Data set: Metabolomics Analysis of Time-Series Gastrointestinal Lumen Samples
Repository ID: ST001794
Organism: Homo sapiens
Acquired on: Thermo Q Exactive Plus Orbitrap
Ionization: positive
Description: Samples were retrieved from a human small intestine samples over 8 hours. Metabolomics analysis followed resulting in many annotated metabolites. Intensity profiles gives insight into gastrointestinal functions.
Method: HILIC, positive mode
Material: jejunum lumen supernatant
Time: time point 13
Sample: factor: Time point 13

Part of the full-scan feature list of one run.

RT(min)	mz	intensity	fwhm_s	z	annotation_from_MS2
8.49	265.1224	7.5e6	3	-
8.50	74.0966	2.8e7	1	-
8.51	365.1063	1.3e7	6	1
8.51	258.1109	3.8e6	3	1	C8H21NO6P+
8.51	76.0395	3.7e6	3	-
8.51	206.1029	3.2e6	6	1	C8H16NO5+
8.52	74.0966	2.8e7	2	-
8.52	224.1134	1.6e7	7	1	C8H18NO6+
8.55	74.0966	2.6e7	4	-
8.55	246.1455	1.4e7	3	1
8.55	289.1514	4.1e6	3	1	C11H21N4O5+
8.56	360.1509	9.6e6	4	1
8.57	233.1137	8.4e6	3	1	C9H17N2O5+
8.59	245.1139	1.6e7	2	1
8.60	341.1829	9.9e6	9	1
8.62	74.0966	2.5e7	5	-
8.64	74.0966	2.6e7	7	-
8.65	166.0537	1.4e7	2	1	Methionine sulfoxide, C5H11NO3S [M+H]+
8.68	227.1032	1.8e7	11	1
8.68	226.1192	1.4e7	11	1	C10H16N3O3+
8.68	266.1242	1.3e7	11	1	C10H20NO7+
8.69	113.1076	3.3e6	12	-	C6H13N2+
8.70	198.1243	1.3e7	3	1
8.70	152.1081	1.3e7	2	-
8.71	258.1109	1.6e8	3	1
8.71	84.0446	1.5e7	2	1
8.71	131.0536	3.6e6	4	1
8.71	147.0768	1.4e8	4	1
8.71	130.0502	6.6e7	4	1
8.71	135.0816	5.9e6	2	1
8.73	203.1032	2.8e7	3	1	C8H15N2O4+
8.74	359.1934	3.1e6	4	1	C15H27N4O6+
8.75	100.0760	6.3e6	2	-
8.77	74.0966	2.4e7	7	-
8.78	244.1299	8.5e7	11	1	C10H18N3O4+
8.78	106.0501	9.2e6	2	1	C3H7NO3 [M+H]+
8.78	109.0690	4.6e6	3	1
8.79	230.1142	5.0e6	7	-
8.80	74.0966	2.4e7	3	-
8.80	255.1459	2.3e7	4	1
8.81	113.1076	3.2e6	9	-	C6H13N2+
8.84	269.1616	5.5e6	4	1
8.85	133.0611	9.9e6	3	1
8.88	151.0797	2.0e7	3	1
8.88	153.0922	1.0e7	3	1
8.88	260.1976	8.7e6	3	1	H-Lys-Leu-OH, C12H25N3O3 [M+H]+
8.88	436.7464	5.0e6	3	2
8.88	218.1141	2.2e7	3	1
8.88	148.0608	1.9e7	3	1	C5H10NO4+
8.90	74.0966	2.3e7	5	-
8.92	219.0981	7.7e6	3	1	C8H15N2O5+
8.92	201.0875	5.8e6	4	1	C8H13N2O4+
8.93	260.1249	3.6e6	3	1	C10H18N3O5+
8.93	221.1138	3.2e6	3	1
8.93	113.1076	3.1e6	4	-	C6H13N2+
8.94	177.0874	8.2e6	3	1
8.94	229.1302	5.8e6	5	1	C9H17N4O3+
8.95	176.1034	1.2e7	4	1	Citrulline, C6H13N3O3 [M+H]+
8.95	159.0768	4.7e6	4	1
8.95	269.1616	7.7e6	4	1
8.97	188.1762	4.3e6	3	1	N1-Acetylspermidine, C9H21N3O [M+H]+
8.98	345.1778	3.3e6	8	1	C14H25N4O6+
8.99	360.1509	2.4e7	6	1
8.99	74.0966	2.3e7	4	-
8.99	365.1063	1.0e7	15	1
8.99	204.0985	7.1e6	3	1
8.99	388.1823	6.5e6	8	1
9.07	288.2039	4.0e6	3	1
9.07	131.1295	3.4e6	3	1	C5H14N4 [M+H]+
9.10	74.0966	2.2e7	10	-
9.10	203.1509	1.7e7	4	1
9.12	569.3240	4.1e6	3	2
9.12	358.1731	1.2e7	3	1	C14H24N5O6+
9.14	469.2418	3.4e6	5	1	C20H33N6O7+
9.15	177.0875	4.0e6	3	1
9.17	74.0966	2.0e7	2	-
9.17	358.1619	9.3e6	3	1	C15H24N3O7+
9.17	218.1141	5.8e6	3	1	Alanyl-l-glutamine, C8H15N3O4 [M+H]+
9.17	248.1248	5.7e6	3	1
9.19	485.2433	3.7e6	4	2
9.23	206.1525	3.8e6	4	2
9.23	204.0985	2.5e7	3	1
9.23	74.0966	2.0e7	2	1
9.23	187.0718	4.1e6	3	1	C7H11N2O4+
9.23	186.0878	3.6e6	3	1
9.25	205.0825	3.5e6	5	1
9.25	207.0981	3.4e6	4	1
9.26	372.1887	2.3e7	6	1	C15H26N5O6+
9.27	179.1289	2.4e7	4	2
9.27	357.2506	1.6e7	4	1
9.27	535.2889	4.1e6	3	1
9.29	360.1509	1.6e7	3	1
9.29	248.1248	4.4e6	3	1
9.29	163.0717	4.4e6	3	1
9.29	234.1091	3.2e6	3	1
9.30	305.1463	4.5e6	3	1	C11H21N4O6+
9.30	239.1397	4.2e6	4	1	C12H19N2O3+
9.31	175.1446	9.2e6	3	1	C8H19N2O2+
9.31	246.1819	9.1e6	3	1	C11H24N3O3+
9.32	276.1198	1.2e7	3	1
9.32	309.1301	9.8e6	7	1	C11H21N2O8+
9.33	85.0286	1.6e7	3	1
9.33	522.2043	1.4e7	3	1
9.33	127.0393	1.3e7	3	1
9.33	325.1138	1.1e7	3	1
9.33	97.0287	1.1e7	3	1	C5H5O2+
9.33	145.0499	6.5e6	3	1
9.33	342.1404	4.7e6	3	1	C12H24NO10+
9.33	343.1245	4.4e6	3	1
9.34	527.1596	7.2e6	5	1
9.34	277.1039	4.1e6	3	1	C10H17N2O7+
9.34	137.0640	4.1e6	6	1
9.36	189.1603	7.1e7	3	1	C9H21N2O2+
9.37	294.1127	4.6e6	3	1	C10H20N3O5S+
9.37	74.0966	2.0e7	7	-
9.38	253.1302	1.4e7	8	1
9.38	225.1240	3.8e6	6	1	C11H17N2O3+
9.40	439.1433	1.3e7	3	1
9.40	434.1879	1.1e7	3	1	C15H32NO13+
9.40	72.0810	5.5e6	4	1
9.40	462.2193	3.9e6	3	1
9.40	417.1613	3.2e6	3	1	C15H29O13+
9.41	204.0985	3.9e6	3	1
9.43	436.2412	8.2e6	6	1	C17H34N5O8+
9.43	597.8001	7.8e6	3	2
9.43	85.0286	3.1e6	4	1
9.45	522.2041	3.3e7	3	1
9.45	325.1137	3.5e6	3	1
9.45	275.1357	9.9e7	2	1
9.45	305.1352	1.5e7	2	1	C12H21N2O7+
9.45	234.1091	9.2e6	5	1	C8H16N3O5+
9.45	258.1092	4.8e6	3	1
9.45	257.1250	4.5e6	2	1
9.46	227.1144	2.7e7	4	1
9.46	360.1509	4.7e6	3	1
9.46	527.1595	4.7e6	4	1
9.49	276.1199	8.9e6	3	1
9.49	510.7604	4.3e6	3	2
9.49	766.3701	4.0e6	2	2
9.50	156.0772	2.2e7	2	-	C6H10N3O2+
9.54	156.0772	6.8e7	3	1	C6H10N3O2+
9.54	343.2098	6.4e6	4	1
9.55	74.0966	2.0e7	9	-
9.55	428.1774	4.8e6	4	1	C16H30NO12+
9.56	161.1085	1.9e7	5	1
9.56	110.0716	7.2e6	5	1	C5H8N3+
9.56	386.1667	4.5e6	3	1	C14H28NO11+
9.56	527.1596	3.3e6	2	1
9.56	522.2042	2.4e7	3	1
9.57	404.2514	3.3e6	2	1	C17H34N5O6+
9.59	175.1194	2.8e8	4	1
9.59	182.1634	2.2e7	4	1
9.59	176.1165	4.2e6	4	1
9.59	181.1570	3.1e6	4	-
9.60	349.2316	4.1e6	2	1	C12H29N8O4+
9.63	522.2042	3.0e7	2	1
9.63	272.1725	2.7e7	4	1	C11H22N5O3+
9.63	329.1940	5.4e6	3	1	C13H25N6O4+
9.63	85.0286	3.8e6	3	1
9.63	257.1251	3.5e6	3	1	C10H17N4O4+
9.63	97.0286	3.1e6	2	-
9.64	156.0772	3.4e7	6	-	C6H10N3O2+
9.64	244.1663	1.7e7	3	1
9.64	325.1137	3.8e6	3	1
9.64	343.1244	3.1e6	2	1
9.65	213.0989	1.5e7	5	1
9.65	110.0716	3.1e6	4	-	C5H8N3+
9.66	651.2838	3.4e6	4	1
9.67	147.1132	1.8e8	3	1
9.67	130.0866	5.7e7	3	1
9.67	84.0810	2.2e7	3	1
9.67	74.0966	2.0e7	5	-
9.67	155.1634	1.7e7	3	1
9.67	148.1165	1.2e7	3	1
9.67	138.1368	4.0e6	2	1
9.67	131.0899	3.8e6	3	1
9.69	74.0966	2.1e7	2	-
9.69	100.0760	6.2e6	2	-
9.69	301.1879	4.1e6	3	1
9.69	227.1145	9.3e6	3	1
9.70	367.1735	3.4e6	4	1
9.72	135.1101	8.4e6	3	1
9.72	246.1569	8.3e6	4	1	C9H20N5O3+
9.72	118.0835	6.2e6	3	1
9.72	381.1892	4.1e6	5	1	C16H25N6O5+
9.72	285.1203	3.1e6	4	1	C11H17N4O5+
9.73	218.1506	6.5e6	6	1	C9H20N3O3+
9.76	331.1986	1.4e7	3	1
9.77	74.0967	1.9e7	4	-
9.77	284.1362	1.2e7	3	1	C11H18N5O4+
9.80	319.1622	1.2e7	8	1	C12H23N4O6+
9.80	243.1096	1.1e7	3	1	C9H15N4O4+
9.80	684.2576	9.7e6	2	1
9.80	276.1675	8.4e6	3	1	C10H22N5O4+
9.80	358.2095	4.8e6	3	1
9.80	304.1876	9.1e6	3	1	C13H26N3O5+
9.81	248.1612	1.5e7	4	1	C10H22N3O4+
9.84	74.0966	2.1e7	6	-
9.85	270.1205	7.0e6	5	1
9.87	293.1716	4.5e6	3	1	C12H25N2O6+
